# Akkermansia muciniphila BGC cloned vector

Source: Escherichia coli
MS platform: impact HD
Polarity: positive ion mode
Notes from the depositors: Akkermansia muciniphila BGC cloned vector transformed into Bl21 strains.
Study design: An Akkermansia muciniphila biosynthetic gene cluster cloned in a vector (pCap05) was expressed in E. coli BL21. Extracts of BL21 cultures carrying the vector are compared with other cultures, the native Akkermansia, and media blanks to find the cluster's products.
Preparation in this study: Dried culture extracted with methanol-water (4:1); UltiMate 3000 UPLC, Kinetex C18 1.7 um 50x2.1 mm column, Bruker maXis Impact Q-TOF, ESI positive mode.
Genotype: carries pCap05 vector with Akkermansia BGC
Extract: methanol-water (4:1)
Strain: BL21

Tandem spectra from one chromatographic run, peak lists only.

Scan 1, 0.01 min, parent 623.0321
# m/z (Th), Height %
287.9485, 4
289.9440, 6
291.9388, 4
331.9526, 8
333.9488, 4
351.9587, 7
353.9541, 4
393.9708, 17
413.9781, 11
415.9721, 11
455.9861, 15
457.9843, 5
475.9935, 17
477.9893, 32
478.9925, 4
540.0057, 80
541.0067, 11
558.0168, 27
623.0317, 100

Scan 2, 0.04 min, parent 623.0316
# m/z (Th), Height %
289.9453, 6
291.9390, 4
329.9565, 3
331.9542, 10
351.9585, 7
353.9547, 4
393.9706, 16
413.9773, 13
415.9730, 11
455.9867, 16
457.9845, 4
475.9930, 17
477.9897, 33
478.9879, 4
540.0062, 85
541.0085, 11
558.0150, 28
559.0208, 4
623.0322, 100

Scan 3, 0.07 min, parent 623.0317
# m/z (Th), Height %
269.9375, 4
287.9487, 4
289.9423, 5
290.9286, 4
291.9387, 4
331.9533, 10
351.9597, 7
353.9533, 4
393.9701, 18
413.9776, 10
415.9725, 11
455.9868, 15
457.9834, 5
475.9943, 16
477.9893, 31
478.9886, 4
540.0054, 85
541.0088, 9
558.0159, 27
623.0314, 100

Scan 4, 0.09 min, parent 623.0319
# m/z (Th), Height %
287.9492, 4
289.9421, 4
291.9384, 3
331.9538, 8
351.9597, 6
353.9575, 4
393.9698, 16
413.9757, 11
415.9728, 12
455.9871, 13
457.9820, 4
475.9938, 15
477.9889, 29
540.0062, 85
541.0077, 10
558.0154, 27
623.0323, 100

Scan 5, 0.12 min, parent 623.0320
# m/z (Th), Height %
289.9432, 4
290.9281, 4
329.9581, 4
331.9532, 9
333.9490, 3
351.9602, 6
373.9646, 3
393.9694, 19
413.9777, 11
415.9717, 11
455.9875, 16
457.9826, 5
475.9936, 19
477.9893, 31
540.0052, 89
541.0092, 10
558.0175, 30
559.0165, 4
623.0318, 100

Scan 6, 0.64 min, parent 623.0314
# m/z (Th), Height %
289.9438, 5
331.9547, 7
351.9596, 5
353.9555, 3
393.9704, 16
413.9759, 9
415.9717, 10
455.9875, 15
457.9820, 4
475.9940, 17
477.9886, 30
478.9887, 4
540.0057, 78
541.0090, 10
558.0168, 26
623.0320, 100

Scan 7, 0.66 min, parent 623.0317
# m/z (Th), Height %
287.9471, 4
289.9433, 6
331.9539, 8
351.9600, 5
393.9709, 16
413.9784, 11
415.9714, 10
455.9871, 14
457.9839, 5
475.9939, 17
477.9895, 28
478.9887, 4
540.0055, 83
541.0095, 10
558.0164, 30
623.0320, 100

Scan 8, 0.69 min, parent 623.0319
# m/z (Th), Height %
289.9429, 5
291.9384, 4
331.9548, 10
351.9592, 7
393.9703, 18
413.9774, 10
415.9719, 13
455.9874, 14
457.9846, 5
475.9921, 18
477.9901, 32
478.9887, 4
540.0052, 80
541.0101, 10
558.0170, 28
623.0318, 100

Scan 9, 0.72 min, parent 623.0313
# m/z (Th), Height %
125.9916, 3
287.9470, 3
289.9434, 4
291.9405, 3
331.9536, 8
333.9471, 3
351.9602, 7
353.9551, 4
393.9699, 20
413.9778, 10
415.9724, 11
455.9872, 16
457.9841, 6
475.9942, 17
477.9912, 33
478.9888, 4
540.0057, 84
541.0070, 10
558.0175, 28
623.0319, 100

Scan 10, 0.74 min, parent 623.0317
# m/z (Th), Height %
289.9433, 5
291.9398, 4
329.9600, 3
331.9543, 10
333.9488, 3
351.9586, 7
373.9643, 4
393.9704, 16
413.9767, 11
415.9707, 9
455.9872, 13
457.9819, 4
475.9931, 18
477.9898, 32
540.0055, 84
541.0089, 11
558.0164, 26
559.0204, 4
623.0317, 100

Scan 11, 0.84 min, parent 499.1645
# m/z (Th), Height %
70.0666, 7
86.0976, 8
157.1339, 22
158.1375, 7
184.1070, 5
185.1276, 12
186.1311, 4
187.1077, 4
201.1252, 4
203.1028, 39
204.1097, 6
228.1342, 8
229.1540, 8
241.0844, 12
261.0773, 100
262.0790, 14
263.0695, 5
282.1055, 4
283.0914, 7
299.1733, 4
300.1163, 7
317.1467, 5

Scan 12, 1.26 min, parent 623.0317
# m/z (Th), Height %
269.9366, 4
289.9447, 4
331.9543, 8
351.9596, 7
353.9533, 4
393.9710, 14
395.9668, 4
413.9764, 12
415.9725, 10
455.9869, 14
457.9854, 5
475.9938, 17
477.9890, 28
478.9896, 4
540.0062, 78
541.0078, 12
558.0164, 28
623.0321, 100

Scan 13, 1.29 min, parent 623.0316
# m/z (Th), Height %
287.9482, 4
289.9439, 5
291.9386, 4
331.9531, 8
351.9625, 6
353.9535, 4
373.9617, 4
393.9706, 18
395.9675, 5
413.9754, 11
415.9728, 11
455.9875, 15
457.9842, 5
475.9936, 19
477.9888, 29
478.9889, 4
540.0053, 78
541.0082, 11
558.0159, 28
623.0320, 100

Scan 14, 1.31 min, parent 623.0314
# m/z (Th), Height %
289.9434, 5
331.9542, 10
333.9485, 4
351.9616, 8
353.9550, 4
393.9717, 17
413.9767, 10
415.9722, 11
455.9868, 16
457.9839, 4
475.9930, 18
477.9889, 33
540.0058, 83
541.0068, 10
558.0157, 27
559.0189, 4
623.0323, 100

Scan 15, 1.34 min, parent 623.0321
# m/z (Th), Height %
289.9429, 6
331.9535, 7
351.9590, 7
373.9663, 4
393.9690, 17
413.9779, 9
415.9722, 11
455.9870, 15
457.9856, 4
475.9935, 18
477.9901, 30
478.9871, 4
540.0056, 75
541.0068, 9
558.0165, 27
623.0321, 100

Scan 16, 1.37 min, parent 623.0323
# m/z (Th), Height %
125.9916, 3
269.9371, 4
287.9481, 4
289.9422, 5
291.9394, 4
331.9528, 8
333.9471, 3
351.9592, 8
353.9557, 4
393.9712, 17
413.9769, 12
415.9717, 11
455.9874, 15
457.9846, 5
475.9943, 16
477.9885, 31
540.0056, 81
541.0087, 11
558.0161, 30
623.0319, 100

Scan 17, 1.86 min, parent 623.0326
# m/z (Th), Height %
287.9482, 4
289.9426, 5
331.9543, 8
351.9610, 7
353.9555, 4
393.9708, 17
413.9768, 10
415.9737, 10
455.9875, 15
457.9824, 5
475.9927, 19
477.9893, 32
540.0051, 79
541.0080, 10
558.0158, 28
559.0195, 4
623.0326, 100

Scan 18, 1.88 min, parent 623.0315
# m/z (Th), Height %
125.9918, 5
289.9441, 7
331.9551, 10
351.9581, 7
393.9702, 18
413.9769, 12
415.9727, 14
455.9877, 17
457.9826, 4
475.9921, 17
477.9886, 33
478.9879, 5
540.0056, 89
541.0079, 10
558.0164, 29
559.0193, 5
623.0323, 100

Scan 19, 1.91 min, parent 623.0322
# m/z (Th), Height %
289.9435, 5
329.9549, 3
331.9539, 8
351.9590, 5
353.9579, 4
373.9627, 4
393.9697, 15
413.9764, 12
415.9725, 10
455.9869, 13
457.9834, 5
475.9941, 14
477.9881, 28
478.9865, 4
540.0057, 77
541.0090, 10
558.0151, 25
623.0322, 100

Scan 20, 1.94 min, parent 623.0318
# m/z (Th), Height %
287.9488, 3
289.9427, 5
329.9590, 4
331.9534, 7
351.9579, 5
353.9588, 4
393.9695, 17
413.9760, 11
415.9726, 11
455.9871, 14
457.9824, 5
475.9931, 16
477.9895, 31
478.9890, 4
540.0063, 82
541.0089, 9
558.0146, 26
623.0319, 100

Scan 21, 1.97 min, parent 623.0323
# m/z (Th), Height %
269.9368, 3
289.9427, 5
291.9399, 4
331.9547, 9
351.9607, 7
353.9543, 4
373.9649, 4
393.9706, 19
395.9676, 4
413.9760, 11
415.9734, 12
455.9863, 16
457.9817, 6
475.9925, 20
477.9883, 31
540.0056, 84
541.0093, 10
558.0170, 32
559.0170, 4
623.0322, 100

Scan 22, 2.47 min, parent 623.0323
# m/z (Th), Height %
289.9442, 5
311.9460, 4
331.9538, 8
351.9606, 6
393.9708, 14
413.9757, 8
415.9720, 10
455.9869, 15
457.9823, 4
475.9928, 16
477.9892, 29
478.9870, 4
540.0052, 78
541.0073, 8
558.0163, 25
559.0195, 4
623.0322, 100

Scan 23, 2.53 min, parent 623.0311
# m/z (Th), Height %
289.9417, 5
331.9543, 8
351.9597, 5
393.9701, 13
413.9756, 10
415.9731, 9
455.9880, 14
457.9835, 4
475.9928, 14
477.9888, 24
540.0063, 69
541.0059, 9
558.0157, 21
623.0324, 100

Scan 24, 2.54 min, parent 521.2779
# m/z (Th), Height %
70.0665, 9
72.0817, 15
84.0825, 6
86.0972, 4
102.0551, 9
129.1023, 43
183.1498, 5
199.1079, 8
201.1243, 59
202.1265, 7
211.1452, 6
215.1389, 4
217.1187, 30
229.1190, 40
230.1206, 5
231.0983, 8
242.1877, 10
244.1295, 14
245.1133, 100
246.1177, 14
259.0924, 14
314.1712, 52
315.1742, 5
327.2045, 5
346.1602, 6
355.1980, 5
358.1614, 14
443.2147, 22

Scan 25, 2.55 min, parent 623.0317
# m/z (Th), Height %
289.9434, 5
331.9532, 8
351.9587, 5
393.9702, 14
413.9767, 9
415.9720, 10
455.9869, 12
457.9813, 5
475.9935, 16
477.9899, 26
540.0052, 74
541.0101, 9
558.0192, 26
559.0216, 4
623.0326, 100

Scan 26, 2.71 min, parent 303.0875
# m/z (Th), Height %
70.0666, 11
86.0957, 4
101.0077, 3
110.0717, 4
115.0558, 3
116.0707, 3
127.0387, 4
129.1022, 6
130.0669, 5
132.0826, 3
136.0761, 10
140.0844, 3
145.0519, 3
157.0210, 3
159.0642, 3
159.0913, 7
161.0257, 6
163.0687, 3
177.0061, 3
189.1127, 3
203.0755, 7
211.0841, 6
283.1069, 4
301.1276, 4
303.0887, 100

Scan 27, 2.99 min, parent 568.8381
# m/z (Th), Height %
70.0662, 7
129.1024, 7
133.0609, 6
213.0876, 13
226.1189, 19
230.1140, 100
231.1169, 12
339.2023, 12
468.2448, 21
469.2495, 7

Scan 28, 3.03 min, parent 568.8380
# m/z (Th), Height %
70.0657, 10
86.0983, 5
116.0709, 5
129.1035, 6
133.0602, 7
169.1331, 18
183.1483, 5
186.1238, 12
197.1277, 9
213.0881, 15
215.1382, 4
226.1183, 24
229.1544, 6
230.1137, 100
231.1139, 13
244.1297, 5
284.1250, 9
328.2238, 8
338.1343, 6
339.2027, 10
340.2015, 5
359.1928, 6
397.2081, 6
440.2487, 4
468.2452, 23
469.2415, 7
553.3304, 4
567.3124, 6

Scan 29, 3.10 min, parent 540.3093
# m/z (Th), Height %
70.0670, 8
86.0975, 11
126.0913, 4
141.1028, 6
155.1181, 12
169.1349, 4
183.1129, 8
183.1497, 6
195.1131, 4
200.1395, 61
201.1416, 7
211.1450, 4
215.1395, 100
216.1428, 12
228.1340, 13
230.1152, 5
294.1808, 3
308.1984, 12
310.1547, 4
316.1873, 6
391.2332, 6
392.2370, 4
409.2426, 9
417.7384, 5
426.2709, 4
519.2935, 4
537.3019, 10
538.3065, 4

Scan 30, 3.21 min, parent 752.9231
# m/z (Th), Height %
70.0657, 8
215.1392, 100
216.1422, 10
226.1185, 19
229.1552, 24
230.1152, 7
316.1871, 12
326.2070, 7
340.1619, 31
341.1640, 6
344.1815, 9
357.1861, 6
409.2446, 7
425.2504, 9
453.2448, 33
454.2487, 7
522.2651, 9
537.3011, 8
540.2791, 9
588.3038, 6
620.3384, 6
635.3512, 17
636.3429, 12
638.3502, 25
639.3511, 10
653.3618, 45
654.3637, 18
751.3691, 7

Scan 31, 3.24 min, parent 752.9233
# m/z (Th), Height %
86.0979, 8
215.1395, 100
216.1421, 15
226.1200, 17
229.1547, 13
230.1154, 14
244.1293, 11
263.1386, 9
316.1879, 19
326.2145, 7
340.1616, 34
341.1628, 8
344.1812, 14
357.1859, 10
425.2518, 8
453.2444, 30
454.2457, 10
489.2366, 9
537.3043, 10
540.2772, 10
620.3382, 8
635.3489, 16
636.3500, 11
638.3503, 22
639.3499, 7
653.3607, 32
654.3599, 15
751.3676, 12

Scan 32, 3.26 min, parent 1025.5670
# m/z (Th), Height %
245.1149, 5
342.1820, 8
355.1624, 3
373.1723, 5
455.2656, 11
456.2680, 3
486.2696, 3
555.3310, 4
583.3240, 34
584.3273, 11
653.4034, 8
654.4031, 4
682.3922, 4
781.4612, 41
782.4641, 19
783.4669, 5
827.4301, 100
828.4330, 48
829.4369, 11
1025.5670, 48

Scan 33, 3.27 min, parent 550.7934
# m/z (Th), Height %
70.0665, 9
133.0609, 5
136.0759, 20
155.0817, 13
183.1494, 13
213.0876, 15
217.1335, 12
230.1139, 100
231.1171, 11
235.1445, 17
240.1717, 5
245.1290, 11
252.1351, 11
263.1395, 10
337.2244, 34
338.2262, 7
360.1907, 4
365.2198, 27
366.2221, 5
399.2036, 8

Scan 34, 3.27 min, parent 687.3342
# m/z (Th), Height %
70.0661, 7
120.0804, 3
167.0809, 5
183.1492, 6
189.0890, 4
212.1036, 16
217.0826, 14
229.1552, 100
230.1133, 3
230.1578, 15
231.1612, 3
282.0857, 3
288.1190, 10
309.1487, 6
343.1963, 3
419.1967, 3
440.2508, 26
441.2538, 4
516.2071, 4
534.2175, 14
535.2249, 4
587.8156, 4
588.3215, 3
601.2602, 3
619.2885, 3
647.3077, 8
685.3643, 7

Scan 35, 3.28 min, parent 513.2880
# m/z (Th), Height %
70.0664, 12
72.0818, 5
84.0454, 4
120.0809, 13
126.0549, 4
148.0602, 5
167.1183, 4
171.1493, 31
172.1520, 3
195.1133, 8
199.1440, 10
209.0923, 6
214.1405, 3
217.1343, 13
227.1025, 7
245.1144, 100
246.1181, 13
342.1815, 26
343.1852, 7
355.1629, 4
358.2131, 8
427.2711, 14
428.2725, 3
455.2654, 32
456.2699, 10
472.2921, 16
473.2958, 4
486.2704, 6

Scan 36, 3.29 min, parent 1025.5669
# m/z (Th), Height %
245.1140, 6
342.1808, 10
355.1609, 3
373.1711, 7
455.2657, 11
456.2689, 3
472.2920, 4
486.2706, 5
555.3295, 4
583.3240, 37
584.3255, 13
585.3304, 3
653.4009, 7
654.4014, 4
682.3917, 8
781.4608, 41
782.4630, 19
783.4638, 4
827.4293, 100
828.4327, 50
829.4366, 13
1025.5656, 50

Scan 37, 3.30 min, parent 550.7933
# m/z (Th), Height %
70.0665, 16
116.0707, 4
133.0606, 6
136.0760, 20
155.0816, 10
183.1490, 19
211.1425, 3
213.0872, 13
215.1387, 6
217.1331, 12
226.1558, 4
230.1142, 100
231.1167, 11
235.1442, 19
236.1463, 4
240.1692, 4
245.1295, 12
252.1358, 10
263.1400, 10
326.2079, 6
337.2234, 36
338.2264, 6
360.1916, 4
365.2191, 26
366.2214, 9
399.2015, 8
484.2900, 4

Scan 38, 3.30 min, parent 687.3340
# m/z (Th), Height %
70.0679, 18
86.0957, 8
110.0708, 9
183.1495, 9
211.1443, 14
212.1016, 17
213.1245, 11
215.1380, 29
217.0812, 16
217.1340, 8
229.1546, 100
230.1135, 12
230.1572, 20
244.1304, 24
245.1233, 10
263.1414, 7
282.0878, 16
312.1932, 8
326.1784, 8
385.2538, 13
440.2504, 18
441.2441, 9
527.2806, 7
534.2245, 8
587.8185, 9
588.3174, 15
647.2990, 7
685.3693, 28

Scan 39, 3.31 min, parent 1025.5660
# m/z (Th), Height %
197.1295, 3
245.1133, 7
342.1819, 15
344.1838, 4
355.1609, 4
373.1756, 6
455.2643, 14
472.2903, 5
486.2691, 6
554.3377, 7
555.3251, 5
583.3231, 42
584.3269, 15
585.3307, 4
653.4005, 8
654.4005, 5
682.3907, 23
683.3934, 7
684.4047, 3
730.3770, 5
781.4607, 46
782.4625, 19
783.4656, 5
827.4294, 100
828.4304, 52
829.4370, 13
926.5037, 4
1025.5674, 67

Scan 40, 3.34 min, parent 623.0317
# m/z (Th), Height %
289.9446, 5
331.9536, 8
351.9598, 7
353.9533, 4
373.9613, 4
393.9699, 16
395.9670, 4
413.9760, 12
415.9717, 12
455.9879, 12
457.9829, 5
475.9929, 17
477.9897, 28
478.9840, 4
540.0060, 77
541.0089, 8
558.0154, 24
623.0314, 100

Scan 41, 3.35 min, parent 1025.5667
# m/z (Th), Height %
244.1231, 4
245.1154, 8
342.1803, 10
343.1820, 4
355.1626, 4
373.1705, 7
455.2650, 16
456.2621, 5
472.2914, 4
486.2722, 8
554.3336, 6
555.3268, 4
583.3240, 48
584.3300, 10
653.3980, 8
654.3989, 5
682.3960, 16
683.4001, 5
753.4655, 4
781.4572, 43
782.4659, 17
783.4664, 8
810.4083, 4
827.4313, 100
828.4359, 56
829.4348, 19
830.4574, 4
1025.5685, 72

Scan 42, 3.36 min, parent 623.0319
# m/z (Th), Height %
289.9432, 6
331.9536, 11
333.9498, 4
351.9595, 6
353.9560, 4
393.9710, 17
413.9765, 11
415.9711, 11
455.9865, 16
457.9821, 6
475.9923, 17
477.9897, 32
478.9884, 4
540.0063, 83
541.0082, 10
558.0172, 29
559.0193, 5
623.0322, 100

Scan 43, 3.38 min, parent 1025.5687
# m/z (Th), Height %
70.0656, 8
199.1483, 5
229.1554, 10
230.1110, 6
244.1298, 9
245.1122, 9
342.1823, 10
344.1780, 6
356.1678, 5
373.1724, 7
383.2295, 10
455.2618, 14
486.2621, 6
583.3264, 41
584.3307, 13
585.3304, 7
620.3298, 6
625.3980, 5
627.3523, 6
653.3900, 7
682.3920, 8
781.4583, 34
782.4545, 11
827.4298, 100
828.4343, 34
829.4269, 9
927.4272, 8
1025.5679, 53

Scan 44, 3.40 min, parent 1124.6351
# m/z (Th), Height %
342.1812, 9
344.1823, 9
454.2287, 4
455.2648, 12
456.2677, 3
472.2398, 10
472.2916, 4
486.2711, 4
555.3296, 4
583.3237, 41
584.3259, 13
585.3278, 4
653.4017, 8
654.4046, 4
682.3926, 5
781.4603, 49
782.4640, 22
783.4670, 6
926.4979, 100
927.5012, 51
928.5031, 16
929.5075, 3
1124.6355, 58

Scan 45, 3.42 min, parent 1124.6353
# m/z (Th), Height %
342.1801, 10
344.1816, 10
454.2291, 5
455.2637, 11
456.2682, 4
472.2399, 9
472.2923, 5
555.3265, 5
583.3239, 42
584.3272, 15
585.3252, 4
653.4023, 7
654.3997, 4
682.3911, 6
683.3938, 3
781.4608, 48
782.4625, 25
783.4684, 7
926.4980, 100
927.5009, 54
928.5048, 15
1124.6349, 52

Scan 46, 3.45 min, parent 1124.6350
# m/z (Th), Height %
342.1792, 11
344.1825, 8
359.2109, 4
454.2329, 5
455.2661, 14
472.2380, 8
472.2931, 4
473.2422, 4
486.2717, 5
555.3333, 4
556.3277, 4
583.3222, 35
584.3292, 13
585.3286, 5
594.3217, 10
653.4009, 8
654.4028, 6
682.3915, 6
683.3862, 3
781.4603, 42
782.4628, 21
783.4684, 6
827.4240, 4
829.4395, 4
926.4964, 100
927.4971, 49
928.5065, 15
1124.6376, 51

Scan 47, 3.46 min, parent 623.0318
# m/z (Th), Height %
125.9924, 4
287.9448, 4
289.9436, 4
329.9566, 4
331.9532, 8
351.9592, 5
353.9557, 4
373.9633, 3
393.9706, 14
413.9767, 11
415.9719, 8
455.9872, 12
457.9817, 3
475.9936, 15
477.9891, 28
478.9864, 4
540.0059, 78
541.0070, 10
558.0164, 27
623.0316, 100

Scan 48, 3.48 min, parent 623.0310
# m/z (Th), Height %
289.9438, 4
331.9537, 7
351.9614, 6
353.9537, 4
393.9703, 16
413.9751, 9
415.9716, 10
455.9864, 14
457.9822, 5
475.9923, 15
477.9901, 27
540.0058, 76
541.0059, 9
558.0168, 23
623.0312, 100

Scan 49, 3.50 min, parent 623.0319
# m/z (Th), Height %
229.1540, 4
269.9369, 4
287.9490, 4
289.9438, 5
331.9529, 8
351.9595, 6
373.9641, 3
393.9709, 17
395.9669, 4
413.9774, 10
415.9721, 10
455.9877, 16
457.9811, 5
475.9925, 16
477.9894, 29
478.9884, 4
540.0062, 80
541.0097, 10
558.0163, 25
623.0322, 100

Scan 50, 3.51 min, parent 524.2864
# m/z (Th), Height %
70.0666, 16
130.0658, 22
138.0653, 7
142.0644, 11
155.0595, 31
169.0757, 56
181.0961, 33
197.0705, 10
215.1399, 86
216.1414, 10
225.1386, 57
226.1409, 14
229.1543, 17
230.1189, 7
250.1609, 10
251.1489, 7
266.1283, 31
267.1335, 14
282.1608, 93
283.1648, 11
310.1541, 100
311.1583, 25
349.2223, 7
395.2307, 58
396.2323, 9
411.2018, 40
412.2056, 19
524.2938, 14

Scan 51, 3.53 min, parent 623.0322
# m/z (Th), Height %
229.1550, 4
269.9380, 4
289.9438, 5
329.9599, 3
331.9532, 10
351.9608, 6
393.9703, 17
395.9663, 4
413.9769, 10
415.9722, 11
455.9890, 15
457.9839, 4
475.9935, 17
477.9897, 30
478.9851, 5
540.0058, 79
541.0092, 8
558.0176, 25
623.0320, 100
